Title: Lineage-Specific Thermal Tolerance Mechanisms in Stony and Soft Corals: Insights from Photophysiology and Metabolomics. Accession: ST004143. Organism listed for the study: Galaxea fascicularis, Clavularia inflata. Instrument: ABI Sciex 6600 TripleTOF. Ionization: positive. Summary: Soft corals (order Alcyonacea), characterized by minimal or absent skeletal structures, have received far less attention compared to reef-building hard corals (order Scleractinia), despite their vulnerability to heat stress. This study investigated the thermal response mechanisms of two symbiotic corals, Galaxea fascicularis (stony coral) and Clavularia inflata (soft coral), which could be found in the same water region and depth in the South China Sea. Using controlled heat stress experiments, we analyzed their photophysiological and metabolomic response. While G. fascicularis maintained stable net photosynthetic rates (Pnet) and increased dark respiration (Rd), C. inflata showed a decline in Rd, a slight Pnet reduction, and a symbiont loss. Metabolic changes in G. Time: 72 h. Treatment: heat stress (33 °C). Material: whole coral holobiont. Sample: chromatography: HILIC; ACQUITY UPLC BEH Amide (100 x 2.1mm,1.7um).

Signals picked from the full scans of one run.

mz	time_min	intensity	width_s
83.061	0.46	2.7e7	9
97.076	0.46	1.6e7	10
110.071	0.46	1.6e7	9
99.055	0.47	1.7e7	8
663.455	0.51	2.2e8	2
545.494	0.51	3.4e7	3
607.392	0.51	3.3e7	2
937.569	0.51	2.9e7	3
573.525	0.51	2.5e7	3
429.373	0.52	2.4e8	3
503.389	0.52	3.4e7	3
269.226	0.52	3.1e7	5
559.378	0.52	3.0e7	3
267.211	0.52	2.8e7	4
659.272	0.52	2.1e7	3
585.428	0.52	2.0e7	5
537.394	0.52	1.8e7	2
587.446	0.52	1.7e7	3
299.201	0.54	3.6e8	3
563.266	0.54	1.7e8	2
428.389	0.54	1.2e8	3
446.400	0.54	1.2e8	3
301.216	0.54	9.0e7	3
512.504	0.54	7.0e7	2
499.358	0.54	7.0e7	3
501.373	0.54	6.9e7	3
519.307	0.54	6.7e7	2
519.384	0.54	5.5e7	3
515.352	0.54	4.0e7	3
203.179	0.54	3.9e7	4
579.261	0.54	3.3e7	2
540.535	0.54	3.2e7	2
892.534	0.54	2.7e7	2
535.378	0.54	2.6e7	3
497.342	0.54	2.4e7	3
461.265	0.54	1.9e7	2
614.238	0.54	1.9e7	2
339.195	0.54	1.9e7	3
617.383	0.54	1.8e7	3
227.179	0.54	1.7e7	7
359.222	0.54	1.7e7	3
255.211	0.54	1.7e7	3
219.138	0.54	1.3e7	4
567.419	0.54	1.3e7	5
517.368	0.55	7.7e7	3
357.206	0.55	5.2e7	3
533.363	0.55	4.2e7	3
281.190	0.55	4.0e7	3
545.255	0.55	3.3e7	2
253.195	0.55	3.2e7	5
410.233	0.55	3.1e7	3
346.274	0.55	3.0e7	3
280.264	0.55	2.5e7	3
121.101	0.55	2.1e7	6
505.292	0.55	2.0e7	3
310.238	0.55	2.0e7	2
271.242	0.55	1.9e7	3
428.243	0.55	1.8e7	2
551.373	0.55	1.7e7	3
95.086	0.55	1.7e7	9
746.594	0.55	1.6e7	3
344.258	0.55	1.5e7	5
358.238	0.55	1.4e7	3
243.138	0.55	1.4e7	3
583.414	0.56	1.9e8	3
565.281	0.56	1.3e8	3
565.404	0.56	4.9e7	3
462.394	0.56	3.6e7	3
378.166	0.56	3.1e7	2
317.211	0.56	2.1e7	6
444.384	0.56	1.9e7	3
437.236	0.56	1.7e7	2
219.174	0.56	1.5e7	9
161.133	0.56	1.3e7	10
582.406	0.57	1.2e8	5
553.331	0.57	1.0e8	3
613.353	0.57	3.8e7	2
225.164	0.57	3.4e7	6
255.138	0.57	3.2e7	3
173.133	0.57	2.3e7	9
147.117	0.57	2.2e7	7
641.420	0.57	2.2e7	5
175.075	0.57	2.0e7	4
165.070	0.57	1.8e7	5
133.101	0.57	1.6e7	7
297.185	0.58	1.7e9	3
533.255	0.58	8.9e8	3
315.195	0.58	6.4e8	3
251.179	0.58	1.5e8	3
279.174	0.58	1.4e8	3
271.169	0.58	8.9e7	3
469.306	0.58	7.7e7	2
397.199	0.58	7.6e7	4
567.260	0.58	7.2e7	3
241.122	0.58	6.6e7	3
269.190	0.58	6.2e7	4
159.117	0.58	5.0e7	5
169.101	0.58	4.3e7	5
155.086	0.58	4.1e7	4
145.101	0.58	3.8e7	5
